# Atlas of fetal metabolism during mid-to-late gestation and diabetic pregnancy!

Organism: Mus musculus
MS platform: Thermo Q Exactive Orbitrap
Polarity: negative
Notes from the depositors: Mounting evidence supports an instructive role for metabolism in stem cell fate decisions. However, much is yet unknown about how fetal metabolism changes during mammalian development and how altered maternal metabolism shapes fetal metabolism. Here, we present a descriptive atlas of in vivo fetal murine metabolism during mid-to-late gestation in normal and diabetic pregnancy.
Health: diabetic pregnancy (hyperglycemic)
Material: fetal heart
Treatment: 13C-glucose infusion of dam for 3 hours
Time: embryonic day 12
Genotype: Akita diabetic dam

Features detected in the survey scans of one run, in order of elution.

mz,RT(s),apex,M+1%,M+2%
331.1834,724,2.7e4,-,-
118.0496,724,2.6e4,-,-
385.0156,724,2.6e4,-,-
357.0264,724,2.5e4,-,-
345.0592,724,2.5e4,-,-
267.0363,724,2.2e4,-,-
281.0305,724,2.1e4,-,-
170.1004,724,2.1e4,-,-
243.0746,724,2.1e4,-,-
353.1778,724,2.0e4,-,-
453.1247,724,2.0e4,-,-
419.1494,724,1.9e4,-,-
427.1276,724,1.9e4,-,-
476.1443,724,1.9e4,-,-
301.0648,724,1.8e4,-,-
321.0593,724,1.8e4,-,-
343.0341,724,1.8e4,-,-
212.0881,724,1.7e4,-,-
245.0540,724,1.6e4,-,-
303.0125,724,1.6e4,-,-
386.9859,724,1.6e4,-,-
260.9098,724,1.6e4,-,-
182.9417,724,1.5e4,-,-
447.0076,724,1.4e4,-,-
351.1822,724,1.3e4,-,-
138.9093,724,1.3e4,-,-
449.1078,724,1.3e4,-,-
371.1753,724,1.2e4,-,-
305.0366,724,1.1e4,-,-
199.0691,724,1.1e4,-,-
366.9829,724,1.1e4,-,-
440.1053,724,9.5e3,-,-
195.9049,728,1.2e5,10,-
272.8830,728,1.0e5,-,-
117.9274,728,9.5e4,-,-
114.9328,728,4.1e4,-,-
351.0094,728,4.0e4,-,-
245.0231,728,2.9e4,-,-
278.9203,728,2.7e4,-,-
327.0312,728,2.6e4,-,-
321.0140,728,2.6e4,-,-
427.0076,728,1.9e4,-,-
307.0284,728,1.7e4,-,-
467.0004,728,1.6e4,-,-
196.8940,728,1.4e4,-,-
289.0587,728,1.3e4,-,-
146.0941,728,1.3e4,-,-
263.0801,728,1.2e4,-,-
349.0307,728,1.2e4,-,-
372.9999,728,9.6e3,-,-
188.0920,728,9.6e3,-,-
140.9816,731,9.3e4,-,-
192.9106,731,4.3e4,-,-
196.9023,731,3.1e4,-,-
184.9882,731,2.8e4,-,-
273.8829,731,2.2e4,-,-
309.0527,731,2.1e4,-,-
391.0018,731,1.6e4,-,-
290.8935,731,1.3e4,-,-
88.0027,731,1.0e4,-,-
337.1853,731,1.0e4,-,-
488.9822,731,9.8e3,-,-
99.9244,731,9.4e3,-,-
118.9256,735,2.5e4,-,-
274.8802,735,9.7e3,-,-
210.0038,738,3.4e4,-,-
156.9199,738,1.3e4,-,-
336.8684,738,1.1e4,-,-
182.9351,742,8.7e4,-,-
131.9926,742,3.0e4,-,-
175.0238,742,2.1e4,-,-
336.8979,745,4.1e4,23,-
182.9303,745,3.8e4,-,-
143.9144,745,2.2e4,-,-
210.9911,745,1.8e4,-,-
356.8971,745,1.7e4,-,-
184.8936,745,1.3e4,-,-
350.8599,745,1.2e4,-,-
169.1337,745,1.1e4,-,-
200.9504,745,9.5e3,-,-
112.0027,748,2.2e5,-,-
159.5264,748,2.1e5,14,-
183.9878,748,1.5e5,12,-
364.0257,748,1.2e5,16,-
240.0509,748,8.4e4,-,-
358.0086,748,6.7e4,-,-
198.9877,748,6.4e4,-,-
424.0355,748,6.4e4,-,-
440.0206,748,4.9e4,-,-
418.0394,748,4.7e4,-,-
358.0181,748,4.4e4,-,-
216.0505,748,4.3e4,-,-
386.0076,748,4.1e4,-,-
110.0234,748,3.6e4,-,-
531.1489,748,3.1e4,-,-
379.9896,748,2.8e4,-,-
462.0034,748,2.5e4,-,-
111.0075,748,2.5e4,-,-
341.1912,748,2.3e4,-,-
128.5261,748,2.3e4,-,-
502.0124,748,2.2e4,-,-
553.1319,748,2.1e4,-,-
364.0134,748,1.9e4,-,-
446.0170,748,1.9e4,-,-
423.0388,748,1.8e4,-,-
380.9051,748,1.8e4,-,-
380.0010,748,1.7e4,-,-
316.8898,748,1.7e4,-,-
483.9846,748,1.3e4,-,-
362.0306,748,1.2e4,-,-
560.1189,748,1.2e4,-,-
516.1558,751,7.1e4,-,-
494.1733,751,6.4e4,26,-
138.9863,751,4.3e4,-,-
538.1379,751,3.4e4,-,-
173.0785,751,2.8e4,-,-
225.9987,751,2.7e4,-,-
342.0319,751,2.3e4,-,-
234.0038,751,2.0e4,-,-
184.9903,751,1.9e4,-,-
173.0950,751,1.8e4,-,-
233.0298,751,1.6e4,-,-
309.0279,751,1.6e4,-,-
173.1096,751,1.4e4,-,-
302.9279,751,1.4e4,-,-
575.1128,751,1.2e4,-,-
407.0481,751,1.2e4,-,-
151.0389,751,1.2e4,-,-
131.0813,755,2.2e5,6,-
369.1973,755,1.1e5,15,-
235.0783,755,1.0e5,-,-
229.0613,755,9.5e4,-,-
293.0630,755,8.7e4,-,-
347.2155,755,8.2e4,13,-
271.0812,755,8.0e4,-,-
384.1918,755,7.3e4,-,-
182.9875,755,7.2e4,-,-
279.0684,755,6.5e4,-,-
178.0588,755,5.9e4,-,-
257.0864,755,5.4e4,-,-
295.0332,755,5.3e4,-,-
174.1009,755,4.7e4,-,-
183.0287,755,4.0e4,-,-
211.0594,755,3.8e4,-,-
213.0836,755,3.7e4,-,-
362.1475,755,3.5e4,-,-
315.0446,755,3.4e4,-,-
391.1793,755,3.2e4,-,-
373.0654,755,2.8e4,-,-
252.0146,755,2.7e4,-,-
156.0767,755,2.5e4,-,-
451.0427,755,1.7e4,-,-
355.0551,755,1.5e4,-,-
377.0370,755,1.5e4,-,-
455.0141,755,1.4e4,-,-
467.1746,755,1.4e4,-,-
301.0504,758,5.2e4,-,-
173.1289,758,2.9e4,-,-
335.0258,758,2.9e4,-,-
253.0761,758,2.4e4,-,-
173.0808,758,2.3e4,-,-
251.0938,758,2.1e4,-,-
251.0524,758,1.6e4,-,-
295.0421,758,1.6e4,-,-
331.0097,758,1.4e4,-,-
317.0241,758,1.1e4,-,-
329.0710,758,1.1e4,-,-
476.9957,758,1.1e4,-,-
395.0472,758,1.0e4,-,-
335.9016,762,1.1e4,-,-
337.0268,762,1.0e4,-,-
319.0481,762,1.0e4,-,-
182.9968,765,2.1e4,-,-
242.9608,765,2.0e4,-,-
163.9864,765,1.6e4,-,-
241.9646,765,1.3e4,-,-
239.0193,765,1.3e4,-,-
182.9449,772,1.8e4,-,-
264.9429,772,1.3e4,-,-
104.9988,772,1.2e4,-,-
187.1191,775,2.6e5,8,-
198.9534,775,1.7e5,-,-
258.9207,775,8.7e4,-,-
209.1011,775,4.6e4,-,-
164.9829,775,3.5e4,-,-
570.1062,775,1.2e4,-,-
188.9934,775,1.1e4,-,-
216.9643,775,1.1e4,-,-
354.8696,775,1.0e4,-,-
276.9315,778,9.0e4,-,-
277.9310,778,1.9e4,-,-
278.9278,778,1.2e4,-,-
249.0941,778,1.2e4,-,-
298.9132,782,9.4e4,-,-
182.9796,782,2.3e4,-,-
259.9204,782,1.7e4,-,-
259.9320,782,1.0e4,-,-
220.9356,785,9.2e4,-,-
320.8956,785,4.5e4,-,-
260.9288,785,3.0e4,-,-
257.9244,785,2.5e4,-,-
297.9168,785,2.5e4,-,-
275.9349,785,2.4e4,-,-
137.9900,785,1.2e4,-,-
155.1067,785,9.5e3,-,-
282.9105,785,9.4e3,-,-
196.9752,789,7.8e4,-,-
197.9571,789,4.2e4,-,-
160.9685,789,2.7e4,-,-
112.9361,792,3.7e4,-,-
317.8737,792,2.4e4,-,-
299.9130,792,1.9e4,-,-
199.9530,792,1.9e4,-,-
358.8800,792,1.6e4,-,-
236.9097,792,1.1e4,-,-
410.0415,792,1.1e4,-,-
219.9392,796,2.8e4,-,-
221.9354,796,1.2e4,-,-
449.1044,800,2.2e4,-,-
360.8875,800,1.8e4,-,-
103.0136,800,1.4e4,-,-
209.0086,800,1.2e4,-,-
253.0861,800,1.0e4,-,-
280.9040,803,2.6e4,-,-
184.9371,803,1.8e4,-,-
90.9700,807,2.7e5,-,-
398.8722,807,1.3e4,-,-
198.9660,807,1.1e4,-,-
168.9477,810,2.2e4,-,-
182.9993,810,1.3e4,-,-
88.0027,810,1.0e4,-,-
350.0199,810,9.6e3,-,-
400.8610,814,1.0e4,-,-
101.0595,818,2.9e5,-,-
105.9346,821,2.6e4,-,-
250.1445,821,1.2e4,-,-
174.9402,821,1.0e4,-,-
408.8901,821,1.0e4,-,-
183.0288,825,5.1e4,-,-
182.9305,825,4.3e4,-,-
225.0035,825,4.2e4,-,-
148.9607,825,2.4e4,-,-
268.0710,825,2.1e4,-,-
307.9949,825,1.6e4,-,-
184.9854,825,1.4e4,-,-
319.8987,825,1.3e4,-,-
266.0104,825,1.2e4,-,-
169.0849,825,9.5e3,-,-
241.9938,828,1.6e4,-,-
236.9209,828,1.6e4,-,-
172.9162,832,3.3e4,-,-
253.0801,832,9.8e3,-,-
282.8554,836,6.9e4,-,-
146.9197,836,2.0e4,-,-
316.8309,836,1.6e4,-,-
493.9425,836,9.8e3,-,-
260.8734,839,2.0e5,-,-
118.9409,839,6.9e4,-,-
235.9531,839,4.0e4,-,-
358.8499,839,2.3e4,-,-
322.8477,839,2.2e4,-,-
280.8602,839,2.1e4,-,-
378.8426,839,2.0e4,-,-
471.9609,839,1.7e4,-,-
276.8472,839,1.7e4,-,-
300.8530,839,1.6e4,-,-
298.8292,839,1.6e4,-,-
342.8648,839,1.3e4,-,-
388.8196,839,1.2e4,-,-
377.1416,839,1.2e4,-,-
214.9388,839,1.2e4,-,-
240.8956,839,1.1e4,-,-
194.9394,843,2.6e4,-,-
294.8491,843,1.8e4,-,-
284.0484,843,1.7e4,-,-
276.8383,843,1.3e4,-,-
402.8137,843,1.0e4,-,-
313.9306,843,9.8e3,-,-
94.9917,846,2.3e5,-,-
74.9925,846,3.8e4,-,-
380.8317,846,1.7e4,-,-
340.8394,850,1.8e5,-,-
158.9242,850,1.3e5,-,-
362.8216,850,6.0e4,-,-
358.8377,850,2.7e4,-,-
186.9034,850,2.4e4,-,-
384.8033,850,2.3e4,-,-
356.8041,850,1.9e4,-,-
158.9749,850,1.9e4,-,-
551.9269,850,1.8e4,-,-
320.8622,850,1.8e4,-,-
380.8194,850,1.7e4,-,-
438.8162,850,1.5e4,-,-
378.7855,850,1.4e4,-,-
360.8260,850,1.4e4,-,-
356.8142,850,1.4e4,-,-
178.9142,850,1.4e4,-,-
424.7960,850,1.2e4,-,-
460.7982,850,1.2e4,-,-
180.9882,850,1.0e4,-,-
406.9018,853,6.3e4,-,-
114.9503,853,2.5e4,-,-
416.8335,853,1.2e4,-,-
250.0363,857,9.5e4,-,-
182.9378,857,6.7e4,-,-
190.9179,857,3.1e4,-,-
290.0164,857,1.2e4,-,-
197.8943,857,1.1e4,-,-
134.9599,860,4.8e4,-,-
329.9240,860,2.2e4,-,-
150.9369,860,2.0e4,-,-
240.0219,860,1.6e4,-,-
101.0595,864,2.9e5,-,-
305.9939,864,2.8e4,-,-
410.8353,864,1.3e4,-,-
339.1994,864,1.2e4,-,-
99.9704,864,1.1e4,-,-
328.9246,867,1.3e5,-,-
330.9131,867,1.3e4,-,-
123.9452,867,1.2e4,-,-
171.1210,867,9.4e3,-,-
251.9468,871,2.2e4,-,-
164.9384,871,1.3e4,-,-
348.8608,871,9.8e3,-,-
256.8902,874,3.7e4,-,-
266.0379,874,1.5e4,-,-
330.9216,874,1.2e4,-,-
166.0299,874,1.1e4,-,-
90.9700,878,2.9e5,-,-
101.0595,878,2.9e5,-,-
165.9423,878,2.8e4,-,-
392.8633,878,2.4e4,-,-
198.9080,878,1.7e4,-,-
388.8535,878,1.4e4,-,-
407.9013,878,1.3e4,-,-
315.8851,878,1.3e4,-,-
141.9652,878,1.3e4,-,-
232.9365,878,1.2e4,-,-
430.8723,878,1.0e4,-,-
94.9629,878,9.6e3,-,-
250.9474,881,1.8e5,-,-
172.9693,881,1.6e5,-,-
206.0460,881,1.2e5,-,-
398.8237,881,9.7e4,-,-
314.8858,881,7.3e4,-,-
258.8913,881,3.1e4,-,-
420.8057,881,2.9e4,-,-
182.8964,881,2.8e4,-,-
184.9865,881,2.7e4,-,-
114.9567,881,1.8e4,-,-
252.9438,881,1.5e4,-,-
442.7877,881,1.5e4,-,-
328.8871,881,1.3e4,-,-
214.9331,881,1.3e4,-,-
296.8823,881,1.3e4,-,-
166.0766,881,1.3e4,-,-
234.9257,881,1.1e4,-,-
94.9823,881,1.1e4,-,-
265.1476,881,1.0e4,-,-
288.0700,881,1.0e4,-,-
154.9586,885,4.7e4,-,-
168.9601,885,3.1e4,-,-
414.8447,885,2.4e4,-,-
215.0466,885,2.0e4,-,-
255.9182,885,1.4e4,-,-
270.8926,885,1.4e4,-,-
154.9711,885,1.3e4,-,-
174.9401,885,1.0e4,-,-
371.9652,888,1.6e4,-,-
142.9619,888,1.4e4,-,-
256.9155,888,1.3e4,-,-
198.9487,888,1.1e4,-,-
274.9185,888,9.8e3,-,-
167.0527,888,9.7e3,-,-
254.9187,892,1.3e5,-,-
140.9644,892,8.3e4,-,-
411.9577,892,1.4e4,-,-
436.8263,892,1.2e4,-,-
234.9321,895,2.0e4,-,-
188.9536,895,2.0e4,-,-
156.9540,895,1.2e4,-,-
182.9383,899,7.4e4,-,-
182.9462,899,2.2e4,-,-
316.0444,899,1.6e4,-,-
322.8618,899,1.6e4,-,-
415.9914,899,1.0e4,-,-
316.8818,899,9.6e3,-,-
290.0290,902,6.9e4,-,-
336.8677,902,2.9e4,-,-
280.8729,902,2.5e4,-,-
346.8764,902,1.4e4,-,-
287.8799,902,1.4e4,-,-
86.0419,902,9.8e3,-,-
258.9030,902,9.4e3,-,-
180.9572,906,8.2e4,12,-
306.8970,906,6.7e4,-,-
182.9794,906,2.0e4,-,-
235.1209,906,1.8e4,-,-
520.8091,906,1.7e4,-,-
189.9576,906,1.5e4,-,-
